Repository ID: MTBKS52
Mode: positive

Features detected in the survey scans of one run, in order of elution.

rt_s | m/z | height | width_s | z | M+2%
1066 | 576.544 | 4.0e1 | 5 | - | -
1066 | 663.659 | 3.4e1 | 4 | - | -
1066 | 145.986 | 2.9e1 | 3 | - | -
1066 | 510.501 | 2.8e1 | 5 | - | -
1066 | 365.887 | 1.0e1 | 3 | - | -
1067 | 512.514 | 2.6e1 | 5 | - | -
1067 | 700.654 | 2.4e1 | 4 | - | -
1069 | 178.994 | 3.5e1 | 4 | - | -
1070 | 195.996 | 2.7e1 | 3 | - | -
1070 | 171.994 | 3.8e1 | 3 | - | -
1070 | 251.877 | 2.1e1 | 3 | - | -
1071 | 158.008 | 2.6e1 | 4 | - | -
1071 | 108.962 | 2.4e1 | 3 | - | -
1071 | 159.972 | 4.4e1 | 4 | - | -
1072 | 358.816 | 4.4e1 | 5 | - | -
1073 | 454.774 | 2.1e1 | 3 | - | -
1073 | 341.822 | 2.7e1 | 5 | - | -
1073 | 291.883 | 1.5e1 | 4 | - | -
1074 | 295.868 | 2.6e1 | 4 | - | -
1074 | 296.878 | 1.8e1 | 5 | - | -
1074 | 178.992 | 1.3e1 | 6 | - | -
1075 | 420.795 | 3.9e1 | 5 | - | -
1075 | 100.510 | 2.7e1 | 6 | - | -
1075 | 375.797 | 2.0e1 | 6 | - | -
1075 | 137.966 | 1.1e1 | 5 | - | -
1075 | 125.476 | 9.1e0 | 4 | - | -
1075 | 113.022 | 7.1e0 | 3 | - | -
1076 | 145.933 | 2.7e1 | 5 | - | -
1076 | 109.023 | 2.3e1 | 15 | - | -
1076 | 103.961 | 1.1e1 | 3 | - | -
1076 | 127.963 | 1.0e1 | 7 | - | -
1077 | 110.522 | 4.2e1 | 14 | - | -
1077 | 171.996 | 4.1e1 | 9 | - | -
1077 | 263.871 | 3.7e1 | 6 | - | -
1077 | 404.799 | 1.6e1 | 4 | - | -
1077 | 125.471 | 1.3e1 | 3 | - | -
1077 | 274.869 | 1.2e1 | 4 | - | -
1077 | 126.963 | 2.6e1 | 7 | - | -
1077 | 230.886 | 2.2e1 | 3 | - | -
1077 | 361.803 | 2.0e1 | 5 | - | -
1078 | 115.967 | 3.7e1 | 6 | - | -
1078 | 214.894 | 8.5e0 | 4 | - | -
1078 | 365.800 | 1.2e1 | 6 | - | -
1078 | 391.280 | 7.2e0 | 5 | - | -
1079 | 525.717 | 2.0e1 | 8 | - | -
1079 | 305.908 | 1.9e1 | 5 | - | -
1079 | 127.458 | 1.7e1 | 7 | - | -
1079 | 127.967 | 1.5e1 | 4 | - | -
1079 | 523.715 | 1.0e1 | 2 | - | -
1079 | 122.967 | 1.0e1 | 7 | - | -
1079 | 199.016 | 1.0e1 | 7 | - | -
1079 | 479.737 | 8.1e0 | 5 | - | -
1079 | 137.993 | 2.0e1 | 4 | - | -
1079 | 136.465 | 1.3e1 | 12 | - | -
1079 | 493.733 | 9.1e0 | 5 | - | -
1079 | 167.984 | 5.1e0 | 4 | - | -
1080 | 156.005 | 3.3e1 | 5 | - | -
1080 | 406.792 | 2.1e1 | 10 | - | -
1080 | 597.642 | 2.0e1 | 7 | - | -
1080 | 143.042 | 4.5e0 | 4 | - | -
1080 | 156.968 | 2.9e1 | 4 | - | -
1080 | 512.816 | 2.7e1 | 4 | - | -
1080 | 151.956 | 1.5e1 | 5 | - | -
1080 | 103.958 | 1.3e1 | 2 | - | -
1080 | 257.883 | 1.1e1 | 5 | - | -
1081 | 112.961 | 4.5e1 | 6 | - | -
1081 | 102.093 | 1.4e1 | 3 | - | -
1081 | 157.980 | 6.1e0 | 3 | - | -
1081 | 161.466 | 5.1e0 | 2 | - | -
1081 | 143.966 | 3.8e1 | 3 | - | -
1081 | 263.876 | 3.5e1 | 6 | - | -
1081 | 184.982 | 2.7e1 | 6 | - | -
1081 | 238.371 | 1.7e1 | 6 | - | -
1081 | 125.968 | 1.6e1 | 3 | - | -
1081 | 117.934 | 1.3e1 | 5 | - | -
1082 | 131.976 | 1.5e1 | 8 | - | -
1082 | 148.474 | 1.1e1 | 3 | - | -
1082 | 113.022 | 7.2e0 | 6 | - | -
1082 | 122.973 | 5.1e0 | 4 | - | -
1082 | 127.461 | 1.3e1 | 5 | - | -
1083 | 127.971 | 1.2e1 | 3 | - | -
1083 | 375.792 | 1.0e1 | 4 | - | -
1083 | 172.968 | 9.1e0 | 3 | - | -
1084 | 305.900 | 2.9e1 | 5 | - | -
1084 | 156.973 | 2.7e1 | 6 | - | -
1084 | 236.946 | 9.1e0 | 5 | - | -
1084 | 176.980 | 9.7e0 | 3 | - | -
1085 | 126.968 | 1.8e1 | 6 | - | -
1085 | 238.376 | 1.4e1 | 4 | - | -
1085 | 235.868 | 9.7e0 | 4 | - | -
1085 | 361.798 | 2.3e1 | 3 | - | -
1086 | 270.888 | 1.4e1 | 4 | - | -
1086 | 420.801 | 8.1e0 | 4 | - | -
1086 | 206.431 | 6.3e0 | 5 | - | -
1086 | 421.805 | 5.2e0 | 5 | - | -
1086 | 199.409 | 5.1e0 | 3 | - | -
1087 | 525.707 | 1.1e1 | 5 | - | -
1087 | 100.015 | 9.1e0 | 6 | - | -
1087 | 310.847 | 7.1e0 | 5 | - | -
1087 | 185.986 | 3.8e1 | 7 | - | -
